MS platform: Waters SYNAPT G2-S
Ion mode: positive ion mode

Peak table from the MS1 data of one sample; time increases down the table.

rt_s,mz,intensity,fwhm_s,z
145,229.102,7.9e3,17,-
145,183.100,6.3e3,25,-
145,167.069,5.2e3,17,-
145,309.138,4.9e3,13,-
145,209.077,4.2e3,22,-
145,165.089,4.0e3,42,-
145,339.100,3.0e3,22,-
145,137.095,2.8e3,44,-
145,179.105,2.5e3,17,-
148,283.112,5.0e4,25,-
148,237.071,6.7e3,13,-
148,316.208,6.6e3,17,-
148,267.118,4.7e3,49,-
148,296.146,3.8e3,20,-
148,309.128,3.2e3,24,-
148,441.167,3.0e3,41,-
148,469.198,2.3e3,36,-
148,453.131,2.3e3,29,-
153,225.107,4.6e4,15,-
153,239.087,4.0e4,15,-
153,302.193,3.2e4,15,1
153,146.059,2.1e4,15,-
153,195.136,1.8e4,28,-
153,235.129,1.0e4,20,-
153,177.126,9.6e3,28,-
153,371.163,8.5e3,24,-
153,135.115,6.7e3,12,-
153,367.132,6.7e3,15,-
153,107.048,5.7e3,15,-
153,191.104,3.4e3,20,-
153,149.095,2.9e3,69,-
153,263.086,2.7e3,45,-
157,369.148,1.5e5,17,-
157,130.049,4.2e4,17,-
157,260.183,1.6e4,15,-
157,135.043,1.1e4,12,-
157,193.119,7.2e3,17,-
157,269.133,6.9e3,20,-
157,211.142,5.9e3,40,-
157,107.084,4.7e3,17,-
